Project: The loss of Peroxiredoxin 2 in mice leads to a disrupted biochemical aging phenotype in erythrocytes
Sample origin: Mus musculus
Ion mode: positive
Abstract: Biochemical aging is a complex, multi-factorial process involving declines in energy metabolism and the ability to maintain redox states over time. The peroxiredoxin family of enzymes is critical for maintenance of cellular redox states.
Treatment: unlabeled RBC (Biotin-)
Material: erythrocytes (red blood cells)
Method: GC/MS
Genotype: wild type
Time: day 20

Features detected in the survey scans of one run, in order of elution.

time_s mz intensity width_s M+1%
644 200.2 2.2e5 1 -
644 59.1 2.1e5 1 -
644 155.2 2.0e5 1 -
644 173.0 1.9e5 1 -
644 146.1 1.8e5 1 -
644 191.0 1.8e5 1 -
644 102.0 1.7e5 2 -
644 133.0 1.6e5 1 15
644 71.2 1.4e5 2 -
644 55.1 1.4e5 1 -
644 88.2 1.3e5 1 -
644 218.2 1.3e5 1 -
644 229.2 1.2e5 1 -
644 172.2 1.2e5 1 -
644 116.1 1.2e5 1 -
644 57.1 1.0e5 1 -
644 69.1 1.0e5 3 -
644 82.1 9.1e4 1 -
644 216.1 8.6e4 1 -
644 196.9 7.3e4 1 -
644 101.1 7.2e4 1 -
644 219.2 7.0e4 1 -
644 434.3 6.7e4 1 -
644 329.2 6.7e4 1 -
644 87.0 6.5e4 2 -
644 228.3 2.9e5 1 -
644 319.2 2.4e5 1 21
644 86.1 2.0e5 1 -
644 316.1 1.9e5 1 -
644 214.5 1.6e5 1 22
644 115.1 1.5e5 1 -
644 131.1 1.5e5 1 -
644 148.2 1.4e5 2 -
644 202.1 1.2e5 1 -
644 114.2 1.1e5 1 -
644 132.0 1.1e5 1 -
644 112.2 1.1e5 1 -
644 140.1 1.1e5 1 -
644 117.0 9.3e4 2 -
644 67.1 8.6e4 1 -
644 102.1 8.4e4 2 -
644 201.3 8.2e4 2 -
644 84.2 7.5e4 1 -
644 168.8 6.5e4 1 -
644 214.2 1.1e5 1 -
646 191.2 2.4e5 1 -
646 205.3 8.1e4 2 -
646 190.3 6.2e4 1 -
646 204.2 9.7e4 2 -
646 189.2 9.0e4 2 -
646 117.1 8.9e4 3 -
647 192.2 7.1e4 2 -
647 96.2 7.9e4 2 -
647 209.1 1.5e5 1 -
647 146.4 7.7e4 1 -
648 77.0 9.5e4 10 -
650 218.1 8.4e4 1 -
651 209.1 1.0e5 2 -
652 281.1 1.1e5 3 -
652 96.6 7.9e4 2 -
652 72.3 7.9e4 2 -
652 133.1 6.9e4 3 -
653 299.2 8.4e4 3 -
653 117.1 1.1e5 2 -
653 217.1 9.2e4 3 -
654 146.5 9.7e4 2 -
654 148.1 8.4e4 1 -
655 96.8 7.0e4 1 -
655 93.0 6.4e4 2 -
655 206.6 1.6e5 2 -
656 206.1 7.9e4 3 -
656 74.0 8.7e4 2 -
656 133.1 7.4e4 1 -
657 75.2 1.0e5 2 -
657 217.2 6.5e4 3 -
658 76.0 6.9e4 1 -
658 96.1 8.9e4 4 -
659 128.2 8.2e4 1 -
659 305.3 2.4e5 1 -
659 200.9 2.4e5 1 -
659 243.2 2.2e5 1 -
659 221.2 1.9e5 1 -
659 291.3 1.8e5 2 -
659 317.2 1.7e5 1 -
659 59.1 1.7e5 1 -
659 188.2 1.5e5 1 -
659 214.9 1.4e5 2 -
659 319.2 1.2e5 1 -
659 89.1 1.1e5 1 8
659 100.3 1.0e5 1 -
659 220.2 1.0e5 2 -
659 230.1 9.9e4 2 -
659 55.1 9.3e4 2 -
659 118.1 8.6e4 2 -
659 435.2 8.0e4 1 -
659 175.1 7.7e4 1 -
659 307.1 7.6e4 1 -
659 163.2 7.5e4 2 21
659 292.4 7.2e4 2 -
659 135.1 6.8e4 2 -
659 187.4 6.5e4 2 -
659 242.3 6.4e4 2 -
659 87.3 6.3e4 2 -
659 58.3 6.3e4 1 -
660 219.2 3.1e5 1 -
660 131.1 2.8e5 1 -
660 231.1 2.5e5 1 27
660 145.9 2.0e5 2 -
660 143.1 2.0e5 2 -
660 145.2 1.7e5 1 -
660 130.3 1.4e5 1 -
660 71.3 1.3e5 2 -
660 101.1 1.1e5 2 -
660 116.0 1.1e5 2 -
660 318.3 1.1e5 1 -
660 345.2 9.8e4 1 -
660 229.3 9.5e4 1 -
660 200.1 9.0e4 1 -
660 157.1 8.9e4 1 -
660 169.2 8.6e4 1 -
660 134.6 8.0e4 2 -
660 244.0 7.5e4 1 -
660 177.1 7.2e4 1 15
660 119.1 6.7e4 1 -
660 146.4 1.8e5 2 -
660 77.1 9.3e4 2 -
660 76.6 7.3e4 6 -
662 281.2 9.8e4 4 -
663 333.3 9.0e4 1 35
663 189.3 8.7e4 1 -
663 157.0 7.3e4 1 -
663 221.2 6.8e4 2 -
663 191.1 2.1e5 2 -
663 189.1 1.0e5 2 -
663 117.1 7.6e4 1 -
663 203.1 6.8e4 2 -
663 72.5 1.3e5 1 -
663 129.1 9.3e4 2 -
664 299.1 1.0e5 1 -
665 221.1 9.2e4 1 -
665 76.2 6.7e4 2 -
666 72.5 1.1e5 1 -
666 96.1 9.6e4 2 -
667 148.3 8.2e4 3 -
667 119.2 6.2e4 1 -
669 93.0 7.9e4 1 -
670 72.6 1.2e5 1 -
671 74.1 6.6e4 6 -
673 148.4 6.5e4 2 -
674 149.0 6.8e4 1 -
674 72.2 7.5e4 3 -
675 320.1 1.8e5 2 -
675 191.2 1.2e5 3 -
675 217.2 1.0e5 1 -
675 319.1 7.1e4 1 -
676 320.3 1.4e5 1 34
676 281.5 6.5e4 2 -
676 299.0 7.3e4 3 -
677 206.2 1.3e5 3 -
677 132.8 7.2e4 2 -
678 69.0 7.9e4 3 -
678 190.6 6.2e4 2 -
678 208.1 1.4e5 7 -
678 149.1 6.8e4 4 -
679 209.1 1.0e5 2 -
679 281.1 1.2e5 6 -
681 71.9 1.6e5 2 -
681 298.8 1.1e5 1 -
681 201.1 1.5e5 1 -
681 94.9 1.2e5 1 -
681 59.2 1.1e5 1 -
681 269.3 9.1e4 1 25
681 328.2 8.8e4 1 -
681 98.0 8.7e4 2 -
681 299.1 8.3e4 5 -
681 115.2 8.1e4 2 -
681 185.3 7.0e4 1 -
681 79.1 6.4e4 1 -
681 285.1 6.2e4 1 -
682 57.1 3.1e5 1 -
682 69.0 2.8e5 1 -
682 312.0 2.5e5 1 -
682 133.0 2.3e5 1 18
682 285.3 1.6e5 1 22
682 56.1 1.5e5 1 -
682 146.2 1.5e5 2 -
682 142.8 1.3e5 1 -
682 71.1 1.3e5 1 -
682 159.1 1.2e5 1 -
682 67.0 1.1e5 1 -
682 70.1 9.4e4 1 -
682 83.1 8.8e4 2 -
682 80.9 8.6e4 1 -
682 97.1 7.4e4 2 -
682 144.1 7.2e4 2 -
682 54.2 6.9e4 3 -
682 171.2 6.2e4 2 -
682 84.3 7.5e4 1 -
682 193.1 6.2e4 2 -
683 191.1 1.4e5 3 -
